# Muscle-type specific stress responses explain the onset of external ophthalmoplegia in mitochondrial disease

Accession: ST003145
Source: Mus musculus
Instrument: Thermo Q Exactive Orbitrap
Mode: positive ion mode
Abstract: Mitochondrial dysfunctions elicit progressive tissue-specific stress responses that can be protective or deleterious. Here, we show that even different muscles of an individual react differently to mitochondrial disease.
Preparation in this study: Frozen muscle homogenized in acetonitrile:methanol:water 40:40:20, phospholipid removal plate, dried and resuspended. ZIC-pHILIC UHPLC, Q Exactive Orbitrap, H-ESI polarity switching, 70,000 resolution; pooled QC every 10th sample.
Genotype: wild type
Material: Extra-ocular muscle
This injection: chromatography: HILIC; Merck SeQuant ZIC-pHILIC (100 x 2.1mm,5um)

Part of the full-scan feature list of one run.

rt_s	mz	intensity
499	201.052	4.1e6
499	59.061	3.9e6
503	83.060	2.3e6
506	138.055	7.6e7
506	188.071	2.0e7
506	174.185	9.5e6
506	473.178	6.5e6
506	74.096	4.6e6
508	205.097	3.2e7
508	104.071	5.4e6
510	138.055	9.5e7
512	138.049	2.6e6
517	59.061	7.2e6
517	132.102	2.9e6
518	223.108	5.2e6
519	218.113	4.8e6
519	83.060	2.2e6
524	104.071	9.9e6
524	112.050	2.5e6
525	59.061	1.0e7
527	244.093	1.1e7
527	487.178	6.3e6
527	224.128	4.1e6
527	112.050	2.9e6
528	104.071	1.9e7
529	74.096	4.7e6
531	202.180	3.2e6
531	148.097	2.3e6
532	278.123	3.0e6
533	83.060	2.3e6
534	59.061	1.5e7
534	171.113	3.9e6
535	212.095	3.2e7
535	72.081	1.5e7
535	74.096	4.8e6
535	137.046	3.4e6
535	194.085	2.9e6
536	59.061	1.5e7
541	118.086	1.4e8
541	119.090	8.4e6
542	72.081	2.9e7
542	59.061	1.6e7
542	117.110	3.2e6
545	198.124	4.6e6
545	83.060	2.6e6
546	130.086	2.0e7
547	74.096	5.5e6
550	83.060	3.0e6
552	59.061	2.7e7
552	58.065	1.4e7
552	134.118	3.3e6
552	157.097	2.9e6
553	70.065	2.5e6
555	99.080	4.1e6
556	116.107	1.5e8
556	59.061	2.9e7
556	58.065	1.4e7
556	117.110	9.9e6
556	83.060	2.5e6
561	70.065	2.2e7
561	131.081	1.0e7
561	160.097	6.6e6
561	198.089	3.2e6
562	59.061	3.3e7
562	58.065	8.6e6
562	116.075	4.0e6
562	116.066	3.3e6
563	218.113	2.7e7
563	435.219	2.6e6
563	83.060	2.5e6
564	116.071	4.2e8
564	70.065	2.8e7
566	59.061	3.3e7
566	117.074	2.4e7
567	59.061	3.3e7
567	267.137	6.6e6
567	231.134	3.1e6
569	59.061	4.3e7
569	58.065	5.1e6
569	152.057	2.5e6
570	118.086	3.2e7
574	162.112	5.7e7
574	262.128	6.3e6
574	284.099	4.2e6
575	229.155	4.2e7
577	146.081	2.3e6
578	59.061	5.4e7
578	74.096	6.0e6
578	104.071	4.5e6
578	83.060	2.9e6
580	162.112	8.0e8
580	160.133	1.1e8
580	182.081	6.5e7
580	170.092	1.4e7
580	165.055	9.0e6
580	143.081	7.6e6
580	136.076	7.6e6
580	58.065	4.1e6
580	326.123	2.3e6
581	344.134	8.9e6
